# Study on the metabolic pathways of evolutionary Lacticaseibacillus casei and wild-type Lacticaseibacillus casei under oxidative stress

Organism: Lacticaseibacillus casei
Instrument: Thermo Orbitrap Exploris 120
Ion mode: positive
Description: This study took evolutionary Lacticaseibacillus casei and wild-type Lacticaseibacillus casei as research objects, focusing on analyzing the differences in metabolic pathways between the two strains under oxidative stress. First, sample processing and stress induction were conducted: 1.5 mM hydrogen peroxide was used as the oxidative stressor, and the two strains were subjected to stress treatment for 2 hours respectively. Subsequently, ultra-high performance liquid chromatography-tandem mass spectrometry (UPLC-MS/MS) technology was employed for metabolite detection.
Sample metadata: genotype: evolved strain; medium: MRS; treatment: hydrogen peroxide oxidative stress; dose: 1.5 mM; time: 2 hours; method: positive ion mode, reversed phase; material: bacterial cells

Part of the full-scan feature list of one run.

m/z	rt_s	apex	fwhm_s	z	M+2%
615.799	226	2.5e6	3	-	-
166.086	226	2.4e6	2	-	-
645.870	226	2.2e6	3	-	-
513.287	226	1.4e7	3	2	-
750.448	226	1.4e7	3	1	-
437.291	226	1.4e7	2	2	-
325.204	226	1.1e7	2	2	-
479.302	226	1.1e7	2	2	-
375.728	226	8.0e6	2	2	-
547.337	226	7.3e6	3	-	-
428.778	226	6.7e6	2	2	-
425.753	226	6.5e6	3	-	-
470.789	226	4.9e6	1	-	-
856.549	226	4.4e6	2	1	-
473.276	226	4.3e6	2	-	-
417.239	226	4.2e6	2	2	-
912.537	227	1.4e7	3	1	17
530.813	227	1.2e7	3	-	-
630.860	227	1.2e7	3	2	-
538.825	227	9.3e6	3	2	-
811.490	227	5.7e6	2	1	-
622.349	227	5.7e6	3	2	-
70.374	227	5.0e6	1	-	-
459.250	227	4.3e6	3	2	-
333.717	227	3.3e6	2	2	-
637.812	227	3.2e6	2	2	-
833.471	227	3.1e6	2	-	-
671.382	227	3.1e6	2	-	-
451.306	227	2.3e6	2	-	-
209.128	227	2.0e6	3	-	-
467.763	227	6.7e6	2	2	-
895.511	227	3.8e6	2	1	-
639.316	227	3.4e6	3	1	-
429.241	227	2.3e6	2	-	-
284.139	227	2.2e6	2	-	-
644.359	227	6.4e6	3	2	-
547.840	227	3.7e6	3	-	-
659.826	227	3.4e6	2	2	-
652.874	227	1.4e7	3	2	-
459.305	227	1.0e7	2	2	-
